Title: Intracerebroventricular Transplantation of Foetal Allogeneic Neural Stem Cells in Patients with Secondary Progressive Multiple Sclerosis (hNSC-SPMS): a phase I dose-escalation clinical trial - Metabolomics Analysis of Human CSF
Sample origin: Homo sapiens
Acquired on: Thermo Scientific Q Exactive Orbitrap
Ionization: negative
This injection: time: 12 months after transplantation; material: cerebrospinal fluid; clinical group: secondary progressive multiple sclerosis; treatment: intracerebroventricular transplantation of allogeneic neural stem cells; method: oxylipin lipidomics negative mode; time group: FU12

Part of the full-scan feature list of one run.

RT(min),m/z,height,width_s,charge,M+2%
4.47,465.092,2.3e5,3,1,-
4.47,226.986,2.2e5,2,-,-
4.47,274.972,1.9e5,2,-,-
4.47,761.151,1.7e5,2,-,-
4.47,465.055,1.7e5,2,-,-
4.47,689.111,1.7e5,2,1,52
4.47,305.964,1.4e5,2,-,-
4.47,164.820,1.3e5,3,-,-
4.47,363.042,1.2e5,3,-,-
4.47,491.090,1.1e5,2,-,-
4.47,240.064,1.1e5,6,-,-
4.47,525.054,1.0e5,3,-,-
4.47,483.059,9.5e4,4,-,-
4.47,244.997,8.9e4,2,-,-
4.47,348.011,8.6e4,1,-,-
4.47,388.866,8.4e4,2,-,-
4.47,233.924,8.1e4,2,-,-
4.47,148.820,7.4e4,4,-,-
4.47,154.946,6.7e4,2,-,-
4.47,143.045,5.9e4,22,-,-
4.47,156.980,5.5e4,20,-,-
4.47,530.003,4.7e4,2,-,-
4.47,215.128,4.0e4,6,-,-
4.47,185.042,3.6e4,4,-,-
4.47,118.926,3.4e4,15,-,-
4.47,195.113,3.1e4,4,-,-
4.47,127.037,3.1e4,20,-,-
4.48,208.975,2.9e5,2,-,-
4.48,477.093,2.5e5,3,1,-
4.48,353.201,2.5e5,3,1,-
4.48,503.069,2.3e5,3,1,-
4.48,346.031,1.9e5,3,-,-
4.48,507.139,1.7e5,3,-,-
4.48,301.006,1.6e5,3,-,-
4.48,762.152,1.5e5,2,1,-
4.48,527.020,1.5e5,2,-,-
4.48,433.013,1.3e5,4,-,-
4.48,180.972,1.2e5,4,-,-
4.48,488.108,1.2e5,4,-,-
4.48,361.081,1.1e5,3,-,-
4.48,501.051,1.1e5,4,-,-
4.48,717.105,1.1e5,2,1,-
4.48,487.054,1.0e5,3,-,-
4.48,634.015,1.0e5,3,-,-
4.48,266.963,9.9e4,3,-,-
4.48,489.110,8.8e4,3,-,-
4.48,369.127,8.8e4,3,-,-
4.48,667.048,8.4e4,2,-,-
4.48,569.067,7.4e4,3,-,-
4.48,641.108,7.0e4,3,-,-
4.48,227.986,5.8e4,2,-,-
4.48,380.159,5.5e4,8,-,-
4.48,611.134,4.2e4,3,-,-
4.48,102.779,4.1e4,3,-,-
4.48,417.071,1.4e5,3,-,-
4.48,287.044,1.0e5,3,-,-
4.48,525.038,7.9e4,3,-,-
4.48,507.104,7.9e4,3,-,-
4.48,443.012,6.7e4,4,-,-
4.48,128.958,6.2e4,4,-,-
4.48,485.055,5.4e4,2,-,-
4.48,161.893,3.2e4,22,-,-
4.49,302.985,8.4e4,3,-,-
4.49,511.080,4.9e4,1,-,-
4.49,113.988,2.3e4,3,-,-
4.49,493.998,6.5e4,4,-,-
4.49,169.034,3.6e4,3,-,-
4.50,523.062,1.9e5,2,1,-
4.50,241.181,4.5e4,19,-,-
4.50,168.102,3.1e4,19,-,-
4.50,434.011,2.7e4,2,-,-
4.50,183.011,2.3e4,7,-,-
4.50,215.053,2.3e4,16,-,-
4.50,136.050,2.2e4,19,-,-
4.50,397.226,1.2e5,2,-,-
4.50,451.023,1.1e5,2,-,-
4.50,313.238,5.9e4,2,-,-
4.50,729.480,4.2e4,2,-,-
4.50,389.253,3.1e4,2,-,-
4.50,130.050,2.2e4,4,-,-
4.50,266.151,2.0e4,12,-,-
4.51,489.214,7.8e4,2,-,-
4.51,409.273,6.7e4,2,-,-
4.51,583.138,6.2e4,11,-,-
4.51,441.252,5.8e4,2,-,-
4.51,255.197,5.3e4,20,-,-
4.51,227.165,4.0e4,19,-,-
4.51,169.097,3.3e4,20,-,-
4.51,485.279,3.1e4,2,-,-
4.51,257.212,2.8e4,4,-,-
4.51,658.158,2.6e4,19,-,-
4.51,213.113,2.2e4,12,-,-
4.52,447.064,2.7e5,7,1,-
4.52,409.022,1.2e5,2,1,41
4.52,463.078,5.2e4,2,-,-
4.52,479.018,3.2e4,2,-,-
4.52,227.004,3.0e4,4,-,-
4.52,379.268,2.7e4,18,-,-
4.52,241.119,2.2e4,18,-,-
4.52,237.044,2.1e4,2,-,-
4.52,423.044,4.9e4,2,-,-
4.52,313.043,3.9e4,4,-,-
4.52,477.129,2.4e4,17,-,-
4.52,242.176,2.1e4,12,-,-
4.52,151.087,2.1e4,17,-,-
4.52,124.050,2.0e4,18,-,-
4.53,108.044,3.8e4,18,-,-
4.54,345.132,5.9e4,2,-,-
4.54,153.102,3.2e4,18,-,-
4.54,164.926,2.8e4,18,-,-
4.54,573.091,2.5e4,1,-,-
4.55,327.094,3.8e4,2,-,-
4.55,289.937,3.1e4,18,-,-
4.55,789.423,3.0e4,3,-,-
4.55,201.113,2.4e4,18,-,-
4.55,148.051,2.3e4,18,-,-
4.55,341.270,6.3e4,3,1,-
4.55,525.041,4.1e4,3,1,-
4.55,141.066,3.6e4,19,-,-
4.56,127.086,2.3e4,18,-,-
4.56,229.144,2.3e4,18,-,-
4.57,463.234,6.1e4,20,-,-
4.57,162.893,5.8e4,19,-,-
4.57,485.020,2.8e4,3,-,-
4.57,291.200,3.6e4,7,-,-
4.57,179.056,3.1e4,3,-,-
4.57,158.892,2.7e4,18,-,-
4.57,204.940,2.4e4,18,-,-
4.58,407.257,1.6e5,2,1,32
4.58,405.035,2.8e4,4,-,-
4.58,183.113,2.3e4,17,-,-
4.58,165.066,2.1e4,15,-,-
4.58,161.045,2.0e4,17,-,-
4.59,225.007,3.0e5,4,-,-
4.59,115.919,2.4e5,18,-,-
4.59,409.273,1.1e5,2,1,31
4.59,297.244,1.1e5,11,1,-
4.59,523.062,8.2e4,3,-,-
4.59,156.894,3.7e4,19,-,-
4.59,162.019,3.0e4,19,-,-
4.59,571.112,2.7e4,17,-,-
4.59,171.019,2.4e4,18,-,-
4.59,127.039,2.2e4,17,-,-
4.59,511.234,6.5e4,19,-,-
4.59,149.071,4.8e4,19,-,-
4.59,242.943,2.6e4,18,-,-
4.59,132.922,2.4e4,16,-,-
4.59,525.060,2.0e4,3,-,-
4.60,305.176,2.1e5,8,1,-
4.60,503.286,4.4e4,2,-,-
4.60,160.892,3.9e4,19,-,-
4.60,373.163,2.8e4,7,-,-
4.60,192.928,2.2e4,16,-,-
4.61,307.047,4.0e4,6,-,-
4.61,583.433,3.3e4,3,1,-
4.61,291.016,2.5e4,4,-,-
4.61,163.087,2.0e4,17,-,-
4.61,576.089,4.2e4,3,-,-
4.61,295.228,2.0e4,8,-,-
4.62,300.043,1.3e5,3,-,-
4.62,316.057,8.5e4,3,-,-
4.62,588.331,8.1e4,2,1,-
4.62,425.071,7.1e4,3,1,-
4.62,424.075,5.2e4,3,-,-
4.62,317.054,5.1e4,3,-,-
4.62,301.041,4.4e4,3,-,-
4.62,199.170,3.0e4,3,-,-
4.62,233.028,3.0e4,4,-,-
4.62,365.035,2.9e4,3,-,-
4.62,164.895,2.6e4,17,-,-
4.62,243.196,1.0e5,2,1,-
4.62,479.018,4.0e4,2,1,-
4.63,433.012,8.0e4,6,1,30
4.63,297.582,2.5e4,3,-,-
4.63,132.056,2.0e4,19,-,-
4.64,576.998,5.0e4,3,1,36
4.64,223.376,3.7e4,2,-,-
4.64,159.009,2.9e4,2,-,-
4.64,645.066,2.6e5,2,1,40
4.64,667.049,1.4e5,3,1,36
4.64,418.958,1.3e5,3,1,21
4.64,689.093,8.0e4,3,1,38
4.64,759.044,7.3e4,3,1,60
4.64,165.261,5.2e4,2,-,-
4.64,581.050,3.8e4,3,1,44
4.64,662.056,3.5e4,3,1,-
4.64,683.093,3.2e4,2,1,-
4.64,713.054,3.0e4,2,1,-
4.65,205.159,6.0e4,3,-,-
4.65,323.190,5.2e4,3,-,-
4.65,337.185,2.2e4,12,-,-
4.66,335.190,2.1e4,2,-,-
4.66,224.032,8.9e4,2,-,-
4.66,499.072,5.3e4,4,1,50
4.66,249.978,2.8e4,18,-,-
4.66,569.068,2.7e4,3,-,-
4.67,583.120,2.9e5,2,1,33
4.67,241.039,2.1e5,3,-,-
4.67,573.091,1.5e5,3,1,58
4.67,403.092,5.9e4,2,1,-
4.67,537.114,5.6e4,2,1,-
4.67,523.062,5.5e4,3,-,-
4.67,327.218,4.2e4,3,-,-
4.67,564.331,4.1e4,2,1,-
4.67,449.098,3.2e4,2,-,-
4.67,242.038,3.0e4,2,-,-
4.67,577.086,2.0e4,3,-,-
4.68,317.037,5.8e4,3,-,-
4.68,379.189,4.0e4,3,-,-
4.68,627.147,3.7e4,2,1,-
4.68,243.036,2.6e4,2,-,-
4.68,600.109,2.1e4,2,-,-
4.68,505.052,8.1e4,6,1,-
4.68,399.275,3.2e4,3,-,-
4.69,393.172,2.3e5,8,1,-
4.69,527.021,6.5e4,2,1,29
4.69,283.264,5.6e4,23,1,-
4.69,436.971,2.2e4,2,-,-
4.70,495.049,3.0e5,2,1,20
4.70,299.259,1.8e5,3,1,-
4.70,485.020,6.0e4,2,-,-
4.70,383.143,5.1e4,6,-,-
4.70,461.159,3.4e4,4,-,-
4.70,487.017,3.2e4,2,-,-
4.70,512.237,2.4e4,18,-,-
4.70,367.245,2.3e4,12,-,-
4.70,449.044,9.5e4,3,1,27
4.72,389.041,4.6e4,5,1,-
4.72,259.119,4.6e4,3,-,-
4.72,181.097,2.9e4,18,-,-
4.72,485.038,2.4e4,2,-,-
4.72,345.228,2.2e4,2,-,-
4.72,493.070,1.5e5,3,1,27
4.72,361.167,4.6e4,3,-,-
4.72,483.041,3.8e4,2,-,-
4.72,327.254,2.0e4,3,-,-
4.73,653.302,4.1e4,2,-,-
4.73,367.216,3.1e4,2,-,-
4.74,300.026,1.1e5,6,-,-
4.74,499.072,5.3e4,3,1,46
4.74,509.100,3.1e4,3,1,-
4.76,333.138,4.2e4,4,-,-
4.76,379.144,2.5e4,3,-,-
4.76,411.242,2.1e4,3,-,-
4.76,451.023,2.9e4,2,-,-
4.77,271.228,9.2e4,3,1,-
4.77,331.213,3.5e4,2,-,-
4.78,659.118,1.3e5,3,1,40
4.78,525.041,7.7e4,3,1,33
4.78,649.089,5.0e4,3,1,68
4.78,571.047,2.1e4,2,-,-
4.78,434.991,2.8e4,3,-,-
4.78,595.100,2.2e4,3,-,-
4.79,635.426,5.2e4,3,1,-
4.79,583.028,3.0e4,2,-,-
4.79,585.449,2.5e4,2,-,-
4.80,313.042,2.4e5,3,-,-
4.80,493.124,2.0e5,2,1,-
4.80,685.116,9.7e4,2,-,-
4.80,387.061,8.6e4,2,-,-
4.80,477.075,6.4e4,1,-,-
4.80,672.421,4.2e4,1,-,-
4.80,407.086,2.0e5,3,1,-
4.81,614.076,1.2e5,2,1,-
4.81,356.187,8.1e4,1,-,-
4.81,743.140,5.6e4,2,-,-
4.81,527.020,1.9e5,2,-,-
4.82,223.677,2.8e5,1,-,-
4.82,239.670,2.2e5,3,-,-
4.82,433.012,1.5e5,3,-,-
4.82,207.087,1.5e5,3,-,-
4.82,315.058,1.3e5,2,-,-
4.82,299.259,1.0e5,2,-,-
4.82,169.034,2.4e5,3,-,-
4.82,613.076,2.2e5,3,-,-
4.82,224.672,1.9e5,2,-,-
4.82,284.085,1.6e5,3,-,-
4.82,240.666,1.4e5,1,-,-
4.82,139.006,1.3e5,3,-,-
4.82,378.276,1.2e5,3,-,-
4.83,210.066,3.0e5,3,-,-
4.83,221.048,2.3e5,3,-,-
4.83,227.004,2.2e5,3,-,-
4.83,147.029,2.2e5,2,-,-
4.83,118.961,2.0e5,3,-,-
4.83,243.035,2.0e5,3,-,-
4.83,226.007,2.0e5,3,-,-
4.83,103.039,2.0e5,34,-,-
4.83,593.122,1.7e5,3,-,-
4.83,133.985,1.5e5,3,-,-
4.83,152.967,1.4e5,3,-,-
4.83,431.033,1.4e5,3,-,-
4.83,248.960,1.1e5,4,-,-
4.83,222.317,1.1e5,2,-,-
4.83,192.980,1.1e5,3,-,-
4.83,551.148,2.4e5,3,1,-
4.83,137.026,2.0e5,3,-,-
4.83,159.975,1.4e5,5,-,-
4.83,224.675,1.2e5,3,-,-
4.83,450.062,9.7e4,2,-,-
4.83,132.974,8.6e4,2,-,-
4.84,101.932,1.0e5,3,-,-
4.84,157.097,8.3e4,5,-,-
4.84,271.013,2.8e5,2,-,-
4.84,347.011,1.8e5,1,-,-
4.84,447.081,1.4e5,2,-,-
4.84,593.454,1.3e5,2,-,-
4.84,158.978,8.7e4,2,-,-
4.85,282.995,2.0e5,3,-,-
4.85,242.039,1.4e5,3,-,-
4.85,377.038,2.2e5,2,-,-
4.86,656.160,1.1e5,17,-,-
4.86,706.055,5.9e4,2,-,-
4.86,108.044,4.9e4,2,-,-
4.86,223.677,9.5e4,2,-,-
4.86,743.140,4.7e4,5,-,-
4.86,143.070,4.4e4,25,-,-
4.87,315.058,2.0e5,3,-,-
4.87,423.074,1.6e5,3,1,49
4.87,659.027,1.1e5,3,1,43
4.87,257.175,8.1e4,2,-,-
4.87,299.259,8.1e4,3,-,-
4.87,210.070,8.0e4,2,-,-
4.87,436.083,7.3e4,13,-,-
4.87,171.102,6.9e4,26,-,-
4.87,730.179,5.6e4,4,-,-
4.87,180.972,5.1e4,15,-,-
4.87,173.081,4.0e4,5,-,-
4.87,218.982,3.4e4,14,-,-
4.88,107.024,4.4e4,1,-,-
4.88,153.102,4.0e4,2,-,-
4.88,586.988,3.2e4,3,-,-
4.88,125.071,2.9e4,24,-,-
4.88,269.034,3.9e4,2,-,-
4.88,316.948,3.8e4,2,-,-
4.88,606.039,3.2e4,2,-,-
4.89,300.026,1.5e5,5,-,-
4.89,289.166,3.9e4,2,-,-
4.89,298.157,3.0e4,17,-,-
4.89,127.086,2.5e4,2,-,-
4.89,124.039,2.1e4,23,-,-
4.89,511.234,7.0e4,25,-,-
4.89,146.982,4.6e4,24,-,-
4.89,149.071,4.2e4,24,-,-
4.89,451.058,3.8e4,2,-,-
4.89,169.097,3.1e4,15,-,-
4.89,208.976,3.0e4,2,-,-
4.89,379.156,3.0e4,14,-,-
4.89,587.988,3.0e4,1,-,-
4.89,745.139,2.5e4,7,-,-
4.89,171.019,2.3e4,23,-,-
4.89,226.011,2.1e4,2,-,-
4.89,744.141,2.1e4,13,-,-
4.90,483.041,6.9e4,3,1,57
4.90,160.892,4.8e4,13,-,-
4.90,199.133,4.0e4,25,-,-
4.90,249.149,3.9e4,3,-,-
4.90,465.111,3.3e4,24,-,-
4.90,509.064,3.0e4,2,-,-
4.90,142.050,2.4e4,2,-,-
4.90,161.893,2.4e4,23,-,-
4.90,185.042,2.1e4,22,-,-
4.90,569.067,2.0e4,3,-,-
4.90,176.082,2.0e4,13,-,-
4.90,392.074,2.0e4,11,-,-
4.91,597.081,2.0e5,2,1,34
4.91,337.206,1.4e5,2,1,-
4.91,566.347,3.8e4,2,1,-
4.91,303.989,2.1e4,22,-,-
4.92,275.150,4.0e4,3,-,-
4.92,595.122,2.4e4,22,-,-
4.92,520.385,2.2e4,2,-,-
4.93,369.301,5.7e4,3,-,-
4.93,158.892,2.3e4,23,-,-
4.93,229.144,2.2e4,15,-,-
4.93,201.113,2.2e4,19,-,-
4.93,467.124,6.0e4,5,1,-
4.94,480.309,2.9e4,3,-,-
4.95,509.101,3.0e5,2,1,22
4.95,499.072,3.0e5,3,1,45
4.95,540.331,2.8e5,3,1,5
4.95,301.006,2.7e5,3,-,-
4.95,419.051,2.3e5,3,1,-
4.95,441.033,1.7e5,3,1,-
4.95,343.053,1.5e5,3,1,15
4.95,553.127,1.1e5,3,1,30
4.95,228.966,1.1e5,3,-,-
4.95,347.244,1.0e5,2,1,-
4.95,635.037,7.2e4,2,1,65
4.95,302.005,5.6e4,3,-,-
4.95,271.013,5.3e4,3,-,-
4.95,341.233,5.0e4,2,-,-
4.95,377.038,4.6e4,3,-,-
4.95,491.090,3.6e4,3,-,-
4.95,667.048,3.6e4,2,1,-
4.95,526.091,3.3e4,2,-,-
4.95,503.067,3.2e4,2,-,-
4.95,347.011,3.1e4,2,-,-
4.95,409.136,3.0e4,2,-,-
4.95,608.319,3.0e4,3,-,-
